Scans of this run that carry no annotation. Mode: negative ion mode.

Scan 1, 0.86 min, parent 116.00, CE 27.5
mz_array = [116.02]
intensity_array = [1000]

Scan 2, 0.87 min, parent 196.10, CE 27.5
mz_array = [58.92,110.05,128.99,133.95,151.97,154.02,164.95,177.14,177.97,196.10]
intensity_array = [25,64,33,346,53,1000,106,26,161,23]

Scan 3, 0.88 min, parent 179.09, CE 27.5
mz_array = [80.89,88.97,98.90,119.01,133.92,135.05,136.07,137.07,143.06,150.12,151.05,151.88,160.96,178.97]
intensity_array = [14,21,12,13,15,28,392,48,53,31,126,13,149,1000]

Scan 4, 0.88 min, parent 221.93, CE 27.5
mz_array = [63.96,78.89,98.00,142.10,157.95,177.12,178.15,179.96,203.06,204.09]
intensity_array = [34,833,23,67,36,39,56,1000,21,89]

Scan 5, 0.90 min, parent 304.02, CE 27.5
mz_array = [96.96,109.96,148.08,149.04,150.96,175.93,178.08,179.93,193.06,206.06,222.05,223.99,225.03,259.96]
intensity_array = [32,944,26,50,74,62,34,46,49,186,56,1000,96,32]

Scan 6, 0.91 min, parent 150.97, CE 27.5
mz_array = [108.03,150.92]
intensity_array = [68,1000]

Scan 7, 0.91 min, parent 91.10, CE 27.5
mz_array = [58.98,70.90,88.92,90.96]
intensity_array = [55,88,36,1000]

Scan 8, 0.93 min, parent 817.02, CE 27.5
mz_array = [323.19,340.52,341.13,425.03,503.01,545.30,587.12,604.97,646.92,664.54,665.17]
intensity_array = [30,21,134,47,385,95,132,235,22,74,1000]

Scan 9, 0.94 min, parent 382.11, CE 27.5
mz_array = [115.02,133.96,206.02,207.04,232.03,250.00,251.13,266.10,364.10]
intensity_array = [44,130,1000,91,37,312,24,138,34]

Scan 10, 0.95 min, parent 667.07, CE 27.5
mz_array = [221.13,323.10,340.35,340.98,341.97,424.92,425.90,503.05,504.05,546.24,587.07,587.98,605.05,606.01]
intensity_array = [68,106,67,612,349,133,117,1000,792,110,74,116,119,209]

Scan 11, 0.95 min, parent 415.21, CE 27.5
mz_array = [124.98,130.78,142.97,148.92,160.96,178.97,221.08,234.98,253.15,262.66,280.69,322.99,341.05,354.82]
intensity_array = [29,30,157,39,165,1000,112,113,323,62,31,25,23,28]

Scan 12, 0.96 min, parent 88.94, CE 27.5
mz_array = [71.06,89.05]
intensity_array = [11,1000]

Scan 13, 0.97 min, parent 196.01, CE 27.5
mz_array = [72.02,78.90,128.97,133.95,135.07,151.97,176.98,178.95,180.00]
intensity_array = [33,40,60,73,361,560,41,1000,40]

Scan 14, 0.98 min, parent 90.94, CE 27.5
mz_array = [58.91,70.94,88.97,90.88]
intensity_array = [77,102,42,1000]

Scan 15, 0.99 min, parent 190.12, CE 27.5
mz_array = [88.92,145.92]
intensity_array = [74,1000]

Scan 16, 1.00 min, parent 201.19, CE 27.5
mz_array = [155.97,157.05]
intensity_array = [1000,31]

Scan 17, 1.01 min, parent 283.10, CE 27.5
mz_array = [150.90,152.03]
intensity_array = [1000,36]

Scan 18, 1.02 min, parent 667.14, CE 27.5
mz_array = [323.07,341.00,341.95,383.00,424.82,425.85,443.76,503.00,503.99,505.01,546.27,588.06,604.97,605.90]
intensity_array = [97,517,343,74,96,109,65,385,1000,97,175,173,71,361]

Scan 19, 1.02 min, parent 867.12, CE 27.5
mz_array = [341.02,424.68,503.01,545.27,586.61,587.22,604.80,647.11,665.02]
intensity_array = [83,23,257,59,28,71,152,41,1000]

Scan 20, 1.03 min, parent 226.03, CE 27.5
mz_array = [88.97,110.12,128.06,137.01,146.08,154.03,163.80,165.09,182.17,208.01,209.06]
intensity_array = [52,59,56,31,368,287,115,141,221,1000,27]

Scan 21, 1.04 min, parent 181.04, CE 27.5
mz_array = [122.07,137.02,137.97,139.06,180.98]
intensity_array = [30,32,497,21,1000]

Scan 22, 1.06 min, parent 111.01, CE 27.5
mz_array = [110.95]
intensity_array = [1000]

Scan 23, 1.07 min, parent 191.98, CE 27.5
mz_array = [148.03]
intensity_array = [1000]

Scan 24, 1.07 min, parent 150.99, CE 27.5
mz_array = [50.13,100.00,151.00]
intensity_array = [275,256,1000]

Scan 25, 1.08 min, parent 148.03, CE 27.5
mz_array = [99.92,119.02,120.03,120.96,128.98,130.02,147.96]
intensity_array = [29,41,46,6,17,13,1000]

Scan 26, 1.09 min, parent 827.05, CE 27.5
mz_array = [323.15,340.95,443.16,502.32,502.93,545.18,587.02,604.79,664.91,707.34,749.15,766.88,809.26]
intensity_array = [1000,25,36,48,278,171,469,137,809,240,320,125,26]

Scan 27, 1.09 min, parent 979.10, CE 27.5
mz_array = [323.11,502.90,587.05,664.46,665.10,707.22,749.02,766.88,827.01,829.11]
intensity_array = [104,43,34,25,236,43,48,65,1000,72]

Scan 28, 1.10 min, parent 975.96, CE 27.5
mz_array = [323.16,503.16,604.91,665.03,707.51,749.09,766.62,767.30,826.54,827.16]
intensity_array = [79,38,26,156,23,42,63,54,29,1000]

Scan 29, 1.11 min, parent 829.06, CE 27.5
mz_array = [323.10,340.96,503.00,504.01,545.26,587.03,604.96,605.90,664.99,666.02,707.23,749.17,750.09,767.08]
intensity_array = [158,186,569,136,155,233,227,109,1000,334,111,142,116,82]

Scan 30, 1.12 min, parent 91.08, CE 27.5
mz_array = [58.91,70.92,88.93,90.95]
intensity_array = [67,90,40,1000]

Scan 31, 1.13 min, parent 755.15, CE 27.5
mz_array = [272.92,408.01,409.11,426.01,487.99,620.10]
intensity_array = [60,1000,67,64,34,27]

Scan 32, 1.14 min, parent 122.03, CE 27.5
mz_array = [78.05,121.93]
intensity_array = [62,1000]

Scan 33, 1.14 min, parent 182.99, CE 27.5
mz_array = [165.05]
intensity_array = [1000]

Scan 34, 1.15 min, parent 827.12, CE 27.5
mz_array = [323.06,340.95,383.08,442.96,485.10,503.00,545.18,586.82,605.07,665.04,707.23,748.92,766.42,767.07]
intensity_array = [24,118,76,98,59,568,35,126,26,1000,118,351,24,193]

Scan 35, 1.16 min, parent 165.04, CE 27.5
mz_array = [120.92,136.92,138.03,148.94,164.94]
intensity_array = [19,814,55,32,1000]

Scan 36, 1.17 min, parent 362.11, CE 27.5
mz_array = [210.90,211.95]
intensity_array = [1000,60]

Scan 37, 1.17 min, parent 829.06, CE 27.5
mz_array = [323.03,340.89,503.02,503.95,545.24,586.99,587.97,604.79,665.04,666.12,707.17,749.03,750.03,767.01]
intensity_array = [288,66,368,116,94,199,67,102,1000,262,79,180,88,131]

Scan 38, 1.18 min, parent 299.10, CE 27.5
mz_array = [166.88,167.87]
intensity_array = [1000,38]

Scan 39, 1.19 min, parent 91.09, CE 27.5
mz_array = [58.97,70.90,88.87,90.94]
intensity_array = [80,96,43,1000]

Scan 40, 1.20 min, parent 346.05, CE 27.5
mz_array = [210.93]
intensity_array = [1000]

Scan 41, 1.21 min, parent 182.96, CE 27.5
mz_array = [139.12,164.90]
intensity_array = [34,1000]

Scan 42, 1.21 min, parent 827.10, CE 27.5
mz_array = [341.05,383.23,442.35,443.03,485.20,503.05,545.24,586.96,604.91,665.07,707.33,748.99,766.96]
intensity_array = [134,53,21,76,60,594,66,131,77,1000,134,340,210]

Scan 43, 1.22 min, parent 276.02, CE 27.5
mz_array = [101.02,114.01,142.96,156.06,160.34,161.02,185.97,215.96,231.13,257.27,258.05]
intensity_array = [514,412,32,95,130,792,1000,122,21,31,28]

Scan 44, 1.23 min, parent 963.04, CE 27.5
mz_array = [503.08,605.05,664.67,665.40,749.19,766.89,825.88,827.09,919.42]
intensity_array = [45,39,70,44,24,54,23,1000,34]

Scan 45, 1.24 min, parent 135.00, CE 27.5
mz_array = [92.03,134.98]
intensity_array = [29,1000]

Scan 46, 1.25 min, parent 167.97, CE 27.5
mz_array = [123.89,147.97,168.08]
intensity_array = [1000,675,24]

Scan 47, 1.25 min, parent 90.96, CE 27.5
mz_array = [58.90,71.00,88.93,90.89]
intensity_array = [51,89,46,1000]

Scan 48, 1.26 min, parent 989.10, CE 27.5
mz_array = [323.18,383.16,485.20,605.07,665.04,707.25,749.17,766.96,826.54,827.23,869.31,911.13,929.18,971.24]
intensity_array = [145,51,470,227,455,159,273,169,56,1000,71,303,87,84]

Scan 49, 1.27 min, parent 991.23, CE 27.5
mz_array = [485.18,486.06,605.06,606.04,665.06,666.00,750.02,827.20,828.05,829.05,870.31,911.50,912.12,930.05]
intensity_array = [550,467,100,148,280,445,238,369,1000,91,124,99,326,128]

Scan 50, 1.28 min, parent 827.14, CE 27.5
mz_array = [340.94,383.22,442.97,485.19,503.06,545.20,587.01,605.01,647.26,665.19,707.28,749.15,766.96,809.09]
intensity_array = [92,304,89,829,603,499,263,235,156,935,88,1000,120,497]

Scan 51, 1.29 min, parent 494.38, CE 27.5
mz_array = [142.90,160.93,221.26,235.76,314.23,324.23,372.22,379.85,382.99,413.08,434.32,455.24,464.03,485.17]
intensity_array = [175,1000,87,83,71,47,50,46,83,557,424,867,933,501]

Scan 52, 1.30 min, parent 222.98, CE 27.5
mz_array = [205.01,205.95]
intensity_array = [297,1000]

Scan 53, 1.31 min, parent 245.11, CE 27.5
mz_array = [158.98,184.94,203.04,204.12,228.05]
intensity_array = [24,121,1000,31,156]

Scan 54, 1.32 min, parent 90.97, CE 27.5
mz_array = [58.91,70.96,88.82,90.94]
intensity_array = [76,104,46,1000]

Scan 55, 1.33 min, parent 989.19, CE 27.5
mz_array = [485.19,502.93,545.21,604.95,647.06,664.97,707.19,748.99,766.97,826.47,827.12,869.13,911.05,928.95]
intensity_array = [323,158,100,268,53,1000,100,277,120,58,814,66,278,117]

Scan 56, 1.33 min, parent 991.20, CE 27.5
mz_array = [503.10,504.00,605.05,606.02,665.04,666.10,749.23,750.10,767.96,826.99,828.08,911.47,912.14,929.99]
intensity_array = [162,153,147,178,520,909,152,257,145,235,1000,115,400,225]

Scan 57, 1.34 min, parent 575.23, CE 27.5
mz_array = [221.10,301.07,335.08,344.18,418.92,455.22,494.10,495.12,515.36,536.19,544.98,556.23,557.31,564.86]
intensity_array = [240,121,122,159,165,420,344,193,940,1000,931,147,121,119]

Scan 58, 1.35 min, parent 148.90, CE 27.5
mz_array = [75.02,100.89,105.00,130.96,148.96]
intensity_array = [9,177,9,9,1000]

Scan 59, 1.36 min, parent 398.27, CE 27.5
mz_array = [175.12,217.99,219.16]
intensity_array = [31,1000,109]

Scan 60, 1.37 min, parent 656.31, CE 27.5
mz_array = [382.36,494.21,536.15,545.76,575.19,576.32,591.74,596.26,602.57,617.21,617.85,626.08,626.78,638.17]
intensity_array = [31,57,150,58,1000,50,43,745,28,881,161,782,74,28]

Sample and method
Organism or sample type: Rattus norvegicus
Instrument: Thermo Q Exactive Orbitrap
Preparation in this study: Brain hemisphere flash frozen in liquid nitrogen; reversed phase ACE Excel 2 C18-PFP column (100 x 2.1 mm, 2 um); Thermo Q Exactive Orbitrap, positive and negative modes.
Method: negative mode, reversed phase C18-PFP
Material: brain tissue
Run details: chromatography: Reversed phase; ACE Excel 2 C18-PFP (100 x 2.1mm, 2um)
Data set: Cocaine administration and withdrawal
Repository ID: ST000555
